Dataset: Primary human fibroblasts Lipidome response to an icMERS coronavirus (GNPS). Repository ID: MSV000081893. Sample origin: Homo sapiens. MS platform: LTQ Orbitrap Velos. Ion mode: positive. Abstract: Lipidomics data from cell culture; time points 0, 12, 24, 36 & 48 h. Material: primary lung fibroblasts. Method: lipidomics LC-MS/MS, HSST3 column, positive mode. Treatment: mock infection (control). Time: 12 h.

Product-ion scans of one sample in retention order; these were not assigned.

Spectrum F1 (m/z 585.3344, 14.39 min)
strong (>30%): 216.123 371.218 585.339
medium (5-30%): 123.117 202.107 227.201 324.217 331.187
weak (<5%): 103.039 176.092 242.139 298.202 397.234 538.338

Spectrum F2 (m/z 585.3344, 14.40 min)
strong (>30%): 216.076 371.246
medium (5-30%): 227.168 298.244 372.220 453.417 538.376 567.297
weak (<5%): 217.001 331.253 397.336 416.235 525.238 568.422

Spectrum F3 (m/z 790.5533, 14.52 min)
strong (>30%): 605.622 773.560
medium (5-30%): 227.164
weak (<5%): 359.270

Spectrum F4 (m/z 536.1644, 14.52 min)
strong (>30%): 149.045 281.051 299.062 415.036
medium (5-30%): 167.055 221.084 223.063 239.095 326.966 341.018 344.976 359.029
weak (<5%): 225.043

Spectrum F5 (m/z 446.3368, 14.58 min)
strong (>30%): 133.086 316.184 317.186 429.312
medium (5-30%): 90.063 121.065 122.068 134.089 135.091 165.091 166.095 167.097 177.112 209.117 210.121 227.201 277.216 278.220 279.223 315.180
weak (<5%): 178.116 179.116 211.122 229.133 234.194 235.197 360.032

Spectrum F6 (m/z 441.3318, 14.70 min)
strong (>30%): 383.388 423.344 424.433
medium (5-30%): 233.132 253.230 269.330 283.347 287.289 293.215 309.169 319.225 325.266 339.364 341.354 353.228 363.335 365.377 367.320 377.370 381.295 382.219 392.253 396.400 400.308 401.331 405.339 409.286 422.688

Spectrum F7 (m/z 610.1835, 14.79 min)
strong (>30%): 227.201 355.070
medium (5-30%): 149.045 221.084 239.095 281.051 285.010 299.062 344.976 400.985 415.037 418.996
weak (<5%): 167.055 266.999

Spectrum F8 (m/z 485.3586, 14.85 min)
strong (>30%): 425.190 427.293 467.385 468.388
medium (5-30%): 125.068 253.199 309.238 325.257 357.285 363.259 365.158 381.227 392.993 395.185 397.257 398.343 401.287 411.304 426.209 439.464 441.383 442.109 442.977 447.098 449.431 450.427 453.512 476.153

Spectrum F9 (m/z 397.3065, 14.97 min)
strong (>30%): 379.246
medium (5-30%): 163.037 309.286 337.263 339.336 341.232 351.330 361.294 365.331 369.251 380.319
weak (<5%): 123.155 249.224 257.208 267.261 271.251 275.248 279.216 295.249 305.241 307.212 319.228 321.124 355.422

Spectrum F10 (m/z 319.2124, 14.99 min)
strong (>30%): 197.099 263.080 301.230
medium (5-30%): 135.121 137.036 149.067 151.117 165.098 179.189 191.118 207.064 231.244 235.178 245.176 259.228 261.191 273.305 275.279 283.148 287.272 302.234
weak (<5%): 169.161 177.172 203.165 205.156 217.089 277.301 291.346

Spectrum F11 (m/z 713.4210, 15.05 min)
strong (>30%): 216.094 298.187 499.326 581.443
medium (5-30%): 416.267 500.370 538.372 695.551
weak (<5%): 158.957 216.974 299.259 582.448 653.576

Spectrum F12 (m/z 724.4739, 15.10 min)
strong (>30%): 103.039
medium (5-30%): 104.042 105.043 121.065 133.086 147.065 165.091 233.190 234.193 277.216 278.219
weak (<5%): 147.080 279.222

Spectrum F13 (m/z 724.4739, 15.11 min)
strong (>30%): 706.499 707.566
medium (5-30%): 233.181 235.174 236.163 255.228 277.215 278.236 279.240 280.182 321.292 322.248 323.247 594.377 595.442 666.477 715.959
weak (<5%): 191.097 234.279 237.230 299.232 411.365 412.306 512.605 593.386 623.416 663.910 689.622

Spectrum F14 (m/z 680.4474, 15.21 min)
strong (>30%): 103.039
medium (5-30%): 104.042 105.043 121.065 147.080 165.091 233.190 234.193 277.216 278.219
weak (<5%): 122.068 147.065 235.196 279.222

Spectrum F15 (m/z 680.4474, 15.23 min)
strong (>30%): 663.522
medium (5-30%): 191.105 233.254 235.184 236.077 237.078 277.204 278.197 279.182 321.221 322.251 323.316 550.337 551.399 578.547 662.387
weak (<5%): 209.151 255.319 280.193 549.494 595.511

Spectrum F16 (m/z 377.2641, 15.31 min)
strong (>30%): 345.259
medium (5-30%): 359.252

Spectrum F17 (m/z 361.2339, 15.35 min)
strong (>30%): 343.252
medium (5-30%): 191.158 231.211 233.249 249.158 259.250 263.235 271.217 273.201 279.308 287.259 301.171 303.263 305.201 315.161 319.245 325.309 329.228 333.328 344.207
weak (<5%): 109.097 137.154 177.816 219.246 221.224 243.146 251.077 317.259

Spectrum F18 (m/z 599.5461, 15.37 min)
strong (>30%): 460.507 487.499
medium (5-30%): 348.433 461.508 486.521 488.547
weak (<5%): 543.383

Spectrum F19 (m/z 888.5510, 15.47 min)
strong (>30%): 227.199 871.749
medium (5-30%): 487.394 789.278 870.890
weak (<5%): 228.129 235.185 575.526 801.664

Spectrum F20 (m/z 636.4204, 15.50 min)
strong (>30%): 103.039
medium (5-30%): 104.042 105.043 121.065 147.065 165.091 166.094 233.190 234.193 277.216 278.220 279.223
weak (<5%): 122.068 133.086 147.080 209.117 235.117 235.196 636.423

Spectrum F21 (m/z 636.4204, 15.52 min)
strong (>30%): 507.347 619.480
medium (5-30%): 235.095 236.115 237.175 277.196 278.344 279.200 280.202 281.144 321.305 322.214 323.251 506.363 524.463 618.488
weak (<5%): 191.221 193.147 210.058 233.235 234.249 255.187 324.246 325.231 587.320 620.471 624.977

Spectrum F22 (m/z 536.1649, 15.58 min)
strong (>30%): 149.045 281.051 299.062 415.037
medium (5-30%): 167.055 221.084 223.063 239.095 341.018 344.976 359.029
weak (<5%): 225.043 326.965

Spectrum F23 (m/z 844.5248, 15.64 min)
strong (>30%): 227.148 827.458
medium (5-30%): 487.416 531.322 659.764 744.931
weak (<5%): 359.244

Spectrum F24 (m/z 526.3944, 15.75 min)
strong (>30%): 385.309 509.408
medium (5-30%): 227.199 508.481
weak (<5%): 510.094

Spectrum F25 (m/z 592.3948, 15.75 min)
strong (>30%): 103.039
medium (5-30%): 104.042 105.043 121.065 147.065 165.091 166.094 209.117 233.190 234.193 235.117 236.121 277.216 278.219 279.223 463.243 592.397
weak (<5%): 122.068 133.086 148.069 184.073 191.092 210.120 235.196 237.122 322.245 323.249

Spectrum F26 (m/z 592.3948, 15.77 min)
strong (>30%): 462.295 463.278 575.400
medium (5-30%): 165.045 209.114 235.068 236.059 237.096 277.181 278.171 279.183 280.196 321.151 322.187 323.326 461.462 574.525
weak (<5%): 166.052 191.067 210.120 211.101 233.216 255.112 281.189

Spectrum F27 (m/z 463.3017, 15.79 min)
strong (>30%): 405.290 445.302 446.245
medium (5-30%): 370.862 376.360 403.355 431.264
weak (<5%): 406.376 407.324 417.382 427.425

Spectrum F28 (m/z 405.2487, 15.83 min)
strong (>30%): 303.182 375.252
medium (5-30%): 291.194 321.192
weak (<5%): 135.067 219.124

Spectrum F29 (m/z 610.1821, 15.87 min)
strong (>30%): 285.010 355.070
medium (5-30%): 149.045 221.084 239.095 281.051 299.062 400.985 415.037 418.995
weak (<5%): 167.056 344.977

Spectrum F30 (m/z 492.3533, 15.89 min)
strong (>30%): 303.181 361.156 362.160 363.274 375.251 418.222
medium (5-30%): 99.045 124.111 138.049 140.107 209.151 261.108 263.046 264.048 281.199 291.194 305.094 306.098 319.110 320.112 364.176 364.279 393.318 405.246 417.219
weak (<5%): 175.833 321.224 459.374

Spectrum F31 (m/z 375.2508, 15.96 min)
strong (>30%): 291.194 375.252
medium (5-30%): 259.144 274.168 318.181
weak (<5%): 332.234

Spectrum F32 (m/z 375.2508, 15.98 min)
strong (>30%): 259.137 274.198 291.218
medium (5-30%): 292.164 317.253 318.208 331.318 357.359
weak (<5%): 217.182 232.156 275.053 290.303 301.216 358.281

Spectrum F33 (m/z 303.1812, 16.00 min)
strong (>30%): 219.170 285.251
medium (5-30%): 135.093 144.995 175.147 177.210 181.192 201.076 203.110 205.111 220.101 229.211 233.170 243.254 245.297 247.219 257.238 259.320 267.288 286.231
weak (<5%): 123.144 137.116 151.006 163.199 191.058 215.194 217.253 241.243

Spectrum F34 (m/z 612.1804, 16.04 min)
strong (>30%): 149.045 221.084 285.010 355.070 356.070 357.068
medium (5-30%): 151.042 167.055 222.085 223.081 239.095 240.096 241.091 281.051 283.048 286.010 287.007 299.062 300.062 301.059 346.975 400.985 402.983 417.035 420.994
weak (<5%): 282.052 401.987 418.995

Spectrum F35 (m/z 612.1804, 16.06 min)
strong (>30%): 355.132 356.112 357.135
medium (5-30%): 373.176 579.182 594.552 595.426
weak (<5%): 221.252 281.231 283.135 358.051 371.212 593.673

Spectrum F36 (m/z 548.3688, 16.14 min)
strong (>30%): 103.039 164.008 385.274 407.255 505.232
medium (5-30%): 104.042 105.043 120.966 121.065 145.998 147.065 165.091 166.095 233.190 277.216 278.219 279.222 419.217 548.370
weak (<5%): 122.068 209.116 210.121 234.193 235.117 235.196 236.122 425.266

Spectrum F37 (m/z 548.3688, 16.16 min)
strong (>30%): 418.259 419.239 505.281 531.391
medium (5-30%): 165.062 235.159 236.089 237.151 277.235 278.187 279.304 323.238 407.241 417.270 425.347 530.411
weak (<5%): 164.046 166.129 253.074 255.166 280.130 281.175 321.320 322.325 487.274 506.404 513.341 536.653

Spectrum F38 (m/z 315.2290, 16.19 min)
strong (>30%): 297.256
medium (5-30%): 133.143 135.026 149.145 187.206 193.182 195.221 203.220 213.249 231.228 239.286 241.257 242.196 251.052 252.159 253.310 255.234 257.270 258.885 268.312 269.299 273.323 283.282 285.313 286.989 298.323
weak (<5%): 137.003 201.202

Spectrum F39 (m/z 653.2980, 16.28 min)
strong (>30%): 597.353
medium (5-30%): 541.342 579.342 581.384 598.461 635.410
weak (<5%): 636.528 644.724

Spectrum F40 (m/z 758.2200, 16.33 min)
strong (>30%): 149.045 184.073 221.084 225.043 281.051 299.062 355.070 359.029 415.037
medium (5-30%): 167.056 227.200 239.095 285.010 341.018 344.977 429.090
weak (<5%): 103.039 228.204 295.102 326.963 418.993 475.003 503.107

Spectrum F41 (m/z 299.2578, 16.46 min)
strong (>30%): 281.211 282.305
medium (5-30%): 199.126 241.205 253.270 263.216 264.290 267.165 271.297
weak (<5%): 125.159 145.140 169.146 177.092 184.893 201.232 211.179 213.169 239.296

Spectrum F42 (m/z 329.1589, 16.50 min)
strong (>30%): 187.112 268.263
medium (5-30%): 98.984 174.992 269.190
weak (<5%): 149.059 197.079 255.119

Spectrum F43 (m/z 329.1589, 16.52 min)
strong (>30%): 187.108 268.241 269.171 273.108 311.175
medium (5-30%): 149.159 183.134 191.153 197.207 207.163 213.112 217.118 231.234 251.092 252.990 255.202 271.303 283.273 287.323 293.259 312.250
weak (<5%): 135.051 165.093 175.005 215.190 228.287 245.251 297.176

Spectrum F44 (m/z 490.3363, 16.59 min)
strong (>30%): 377.253 378.259
medium (5-30%): 105.070 106.073 136.052 140.107 141.110 223.130 249.146 335.256 336.258 361.272
weak (<5%): 156.139 224.135

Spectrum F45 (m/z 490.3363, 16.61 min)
strong (>30%): 377.305 378.303 472.423
medium (5-30%): 335.336 336.208 402.202 430.345 431.379 446.358 454.372 455.308 473.389
weak (<5%): 156.206 234.129 293.234 362.380 370.227 388.309 403.153 432.365 434.314 461.801 471.748 481.552

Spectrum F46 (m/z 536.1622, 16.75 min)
strong (>30%): 149.045 281.051 299.062 415.037
medium (5-30%): 167.056 221.084 223.064 239.094 341.018 344.976 359.029 503.107

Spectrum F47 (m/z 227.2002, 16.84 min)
strong (>30%): 169.146 191.229 209.116
medium (5-30%): 125.104 151.065 167.169 181.135 185.172 210.073
weak (<5%): 95.056 121.091 143.166 157.094 163.175 195.194 199.253

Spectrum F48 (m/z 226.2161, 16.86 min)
strong (>30%): 150.190 166.217 167.182 208.199
medium (5-30%): 123.138 141.108 155.186 180.153 184.224
weak (<5%): 123.878 198.078 220.182

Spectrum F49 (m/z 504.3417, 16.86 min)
strong (>30%): 103.039
medium (5-30%): 104.042 105.043 121.065 122.068 165.091 166.095 233.190 234.193 235.196 277.217 278.220 279.223
weak (<5%): 108.045 147.065 167.097 209.117 210.121 445.233

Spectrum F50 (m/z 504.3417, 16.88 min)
strong (>30%): 375.194 487.393
medium (5-30%): 363.299 373.175 374.217 486.386
weak (<5%): 361.312

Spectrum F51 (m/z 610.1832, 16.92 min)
strong (>30%): 355.070
medium (5-30%): 149.045 221.084 239.095 281.051 285.010 299.062 400.985 415.037 418.996
weak (<5%): 167.056 344.977
